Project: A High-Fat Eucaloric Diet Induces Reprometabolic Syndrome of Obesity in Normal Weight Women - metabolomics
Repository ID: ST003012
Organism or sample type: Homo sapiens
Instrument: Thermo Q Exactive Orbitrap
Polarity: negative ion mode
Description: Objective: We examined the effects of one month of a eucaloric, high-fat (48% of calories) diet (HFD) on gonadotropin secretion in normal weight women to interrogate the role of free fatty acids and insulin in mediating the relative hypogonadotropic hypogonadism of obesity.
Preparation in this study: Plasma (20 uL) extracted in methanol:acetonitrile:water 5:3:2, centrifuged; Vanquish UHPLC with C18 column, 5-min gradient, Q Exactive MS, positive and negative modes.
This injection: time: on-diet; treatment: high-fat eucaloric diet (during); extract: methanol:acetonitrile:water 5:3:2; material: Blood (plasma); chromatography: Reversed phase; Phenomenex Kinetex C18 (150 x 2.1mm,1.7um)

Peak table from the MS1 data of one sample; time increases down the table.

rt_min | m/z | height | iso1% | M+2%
2.13 | 319.177 | 5.0e4 | - | -
2.13 | 125.054 | 4.5e4 | - | -
2.13 | 135.019 | 4.2e4 | - | -
2.13 | 176.046 | 3.9e4 | - | -
2.13 | 806.589 | 3.7e4 | - | -
2.13 | 104.024 | 1.9e5 | - | -
2.13 | 212.094 | 1.3e5 | - | -
2.13 | 425.131 | 1.1e5 | - | -
2.13 | 371.066 | 7.4e4 | - | -
2.13 | 228.089 | 5.4e4 | - | -
2.13 | 347.226 | 4.8e4 | - | -
2.13 | 295.228 | 4.2e4 | - | -
2.14 | 417.268 | 2.9e5 | - | -
2.14 | 329.176 | 9.0e4 | - | -
2.14 | 297.207 | 6.3e4 | - | -
2.15 | 211.134 | 4.0e5 | 17 | -
2.15 | 309.208 | 2.1e5 | 20 | -
2.15 | 283.109 | 1.7e5 | - | -
2.15 | 451.307 | 1.6e5 | - | -
2.15 | 767.543 | 1.5e5 | - | -
2.15 | 437.291 | 1.3e5 | - | -
2.15 | 817.580 | 1.1e5 | - | -
2.15 | 213.186 | 7.9e4 | - | -
2.15 | 846.623 | 6.3e4 | - | -
2.15 | 579.225 | 5.2e4 | - | -
2.15 | 311.014 | 5.2e4 | - | -
2.15 | 384.177 | 3.2e5 | - | -
2.15 | 459.203 | 2.6e5 | 38 | -
2.15 | 285.186 | 1.7e5 | - | -
2.15 | 793.581 | 1.4e5 | - | -
2.15 | 385.171 | 1.3e5 | - | -
2.15 | 481.266 | 9.8e4 | - | -
2.15 | 487.419 | 8.7e4 | - | -
2.16 | 285.207 | 2.8e5 | - | -
2.16 | 447.171 | 1.6e5 | - | -
2.16 | 225.111 | 1.2e5 | - | -
2.16 | 463.329 | 9.4e4 | - | -
2.16 | 371.244 | 9.1e4 | - | -
2.16 | 830.594 | 7.2e4 | - | -
2.16 | 854.586 | 5.5e4 | - | -
2.16 | 221.067 | 4.3e4 | - | -
2.16 | 93.511 | 3.8e4 | - | -
2.16 | 134.046 | 4.0e4 | - | -
2.17 | 197.097 | 1.3e5 | - | -
2.17 | 867.596 | 2.3e5 | - | -
2.17 | 431.177 | 1.3e5 | - | -
2.17 | 91.020 | 9.8e4 | - | -
2.17 | 445.369 | 8.1e4 | - | -
2.17 | 327.218 | 7.9e4 | - | -
2.18 | 433.152 | 1.4e5 | 26 | -
2.18 | 802.561 | 1.3e5 | - | -
2.18 | 407.283 | 9.1e4 | - | -
2.18 | 343.268 | 7.9e4 | - | -
2.18 | 428.874 | 7.4e4 | - | -
2.18 | 391.271 | 5.9e4 | - | -
2.18 | 871.692 | 5.8e4 | - | -
2.18 | 361.242 | 5.0e4 | - | -
2.18 | 329.234 | 5.0e4 | - | -
2.19 | 225.149 | 1.2e5 | - | -
2.19 | 129.029 | 5.2e4 | - | -
2.19 | 389.282 | 3.5e4 | - | -
2.19 | 241.181 | 2.3e5 | - | -
2.19 | 297.047 | 2.3e5 | - | -
2.19 | 253.181 | 1.7e5 | - | -
2.19 | 359.084 | 1.7e5 | - | -
2.19 | 820.606 | 8.6e4 | - | -
2.19 | 445.193 | 6.8e4 | - | -
2.20 | 504.164 | 2.4e5 | - | -
2.20 | 505.160 | 1.1e5 | - | -
2.20 | 316.074 | 8.4e4 | - | -
2.20 | 843.590 | 7.9e4 | - | -
2.20 | 806.589 | 4.4e4 | - | -
2.20 | 829.574 | 4.4e4 | - | -
2.20 | 866.593 | 4.3e5 | - | -
2.20 | 766.540 | 3.4e5 | - | -
2.20 | 792.578 | 3.2e5 | - | -
2.20 | 816.577 | 2.1e5 | - | -
2.20 | 844.609 | 1.0e5 | 53 | -
2.20 | 868.602 | 9.3e4 | - | -
2.20 | 752.556 | 6.6e4 | - | -
2.20 | 389.331 | 5.8e4 | - | -
2.20 | 612.405 | 4.6e4 | - | -
2.21 | 818.592 | 2.4e5 | 50 | -
2.21 | 744.549 | 5.2e4 | - | -
2.21 | 323.223 | 8.7e4 | - | -
2.21 | 774.546 | 7.5e4 | - | -
2.21 | 431.318 | 7.0e4 | - | -
2.21 | 535.410 | 5.8e4 | - | -
2.21 | 850.560 | 5.2e4 | - | -
2.22 | 257.176 | 2.9e5 | - | -
2.22 | 112.050 | 1.8e5 | - | -
2.22 | 269.249 | 4.5e4 | - | -
2.22 | 285.186 | 9.8e4 | - | -
2.22 | 215.094 | 9.1e4 | - | -
2.22 | 147.055 | 8.6e4 | - | -
2.22 | 124.058 | 7.4e4 | - | -
2.22 | 223.028 | 6.0e4 | - | -
2.22 | 139.061 | 5.8e4 | - | -
2.22 | 677.450 | 4.8e4 | - | -
2.22 | 158.975 | 4.7e4 | - | -
2.22 | 335.223 | 4.5e4 | - | -
2.23 | 299.223 | 1.0e5 | - | -
2.23 | 315.254 | 1.0e5 | - | -
2.23 | 479.338 | 6.0e4 | - | -
2.24 | 367.214 | 4.1e5 | - | -
2.24 | 453.323 | 3.9e5 | 24 | -
2.24 | 405.305 | 3.6e5 | - | -
2.24 | 611.405 | 1.8e5 | - | -
2.24 | 501.435 | 1.7e5 | - | -
2.24 | 437.291 | 1.3e5 | - | -
2.24 | 451.307 | 1.3e5 | - | -
2.24 | 864.577 | 1.0e5 | - | -
2.24 | 467.252 | 9.0e4 | - | -
2.24 | 579.412 | 7.3e4 | - | -
2.24 | 340.204 | 5.7e4 | - | -
2.24 | 439.256 | 4.8e4 | - | -
2.24 | 365.343 | 4.6e4 | - | -
2.24 | 477.344 | 1.5e5 | - | -
2.24 | 239.126 | 1.5e5 | - | -
2.24 | 226.073 | 9.9e4 | - | -
2.24 | 313.182 | 8.7e4 | - | -
2.24 | 182.046 | 7.9e4 | - | -
2.24 | 268.132 | 6.8e4 | - | -
2.24 | 345.284 | 5.3e4 | - | -
2.25 | 221.154 | 9.4e4 | - | -
2.25 | 293.213 | 6.3e4 | - | -
2.25 | 255.197 | 1.6e5 | - | -
2.25 | 237.150 | 1.5e5 | - | -
2.25 | 295.228 | 1.3e5 | - | -
2.26 | 227.201 | 1.9e5 | - | -
2.26 | 137.071 | 1.1e5 | - | -
2.26 | 217.084 | 8.0e4 | - | -
2.26 | 231.089 | 7.4e4 | - | -
2.26 | 119.048 | 6.9e4 | - | -
2.26 | 169.061 | 6.8e4 | - | -
2.26 | 339.327 | 5.4e4 | - | -
2.26 | 177.041 | 6.6e4 | - | -
2.26 | 126.066 | 5.6e4 | - | -
2.27 | 243.197 | 2.7e5 | - | -
2.27 | 521.389 | 9.9e4 | - | -
2.27 | 368.218 | 9.1e4 | - | -
2.27 | 267.197 | 9.1e4 | - | -
2.27 | 406.308 | 8.7e4 | - | -
2.27 | 343.171 | 8.4e4 | - | -
2.27 | 653.359 | 7.7e4 | - | -
2.27 | 389.331 | 5.9e4 | - | -
2.27 | 162.030 | 5.5e4 | - | -
2.27 | 353.209 | 1.5e5 | - | -
2.27 | 409.262 | 1.2e5 | - | -
2.27 | 283.109 | 6.3e4 | - | -
2.27 | 164.057 | 5.6e4 | - | -
2.27 | 91.002 | 5.4e4 | - | -
2.28 | 341.174 | 2.1e5 | - | -
2.28 | 449.295 | 2.0e5 | 34 | -
2.28 | 363.255 | 1.6e5 | - | -
2.28 | 545.264 | 1.4e5 | - | -
2.28 | 349.239 | 7.1e4 | - | -
2.29 | 431.318 | 1.4e5 | - | -
2.29 | 531.249 | 1.0e5 | - | -
2.29 | 122.032 | 6.4e4 | - | -
2.29 | 148.087 | 1.1e5 | - | -
2.29 | 72.992 | 6.9e4 | - | -
2.29 | 221.104 | 6.1e4 | - | -
2.29 | 77.013 | 5.8e4 | - | -
2.30 | 119.035 | 1.4e5 | - | -
2.30 | 429.301 | 1.3e5 | - | -
2.30 | 367.225 | 1.1e5 | - | -
2.30 | 247.170 | 1.0e5 | - | -
2.31 | 166.040 | 3.0e5 | - | -
2.31 | 149.008 | 1.7e5 | - | -
2.31 | 172.051 | 1.2e5 | - | -
2.31 | 325.239 | 1.0e5 | - | -
2.31 | 433.103 | 9.9e4 | - | -
2.31 | 387.098 | 9.6e4 | - | -
2.31 | 207.088 | 8.9e4 | - | -
2.31 | 587.239 | 8.2e4 | - | -
2.31 | 313.239 | 2.6e5 | - | -
2.31 | 337.239 | 7.7e4 | - | -
2.31 | 752.555 | 5.3e4 | - | -
2.32 | 339.254 | 9.0e4 | - | -
2.32 | 365.264 | 2.1e5 | - | -
2.32 | 421.300 | 9.7e4 | - | -
2.32 | 535.406 | 8.6e4 | - | -
2.32 | 467.322 | 6.3e4 | - | -
2.32 | 135.944 | 5.9e4 | - | -
2.33 | 728.552 | 9.4e4 | - | -
2.33 | 545.210 | 9.1e4 | - | -
2.33 | 528.256 | 6.8e4 | - | -
2.34 | 134.046 | 5.6e4 | - | -
2.34 | 158.975 | 5.4e4 | - | -
2.35 | 190.073 | 2.8e5 | - | -
2.35 | 164.082 | 2.3e5 | - | -
2.35 | 106.043 | 2.3e5 | - | -
2.35 | 106.036 | 2.1e5 | - | -
2.35 | 202.109 | 2.0e5 | - | -
2.35 | 111.055 | 2.0e5 | - | -
2.35 | 110.071 | 1.7e5 | - | -
2.35 | 148.070 | 1.6e5 | - | -
2.35 | 192.077 | 1.5e5 | - | -
2.35 | 151.070 | 1.0e5 | - | -
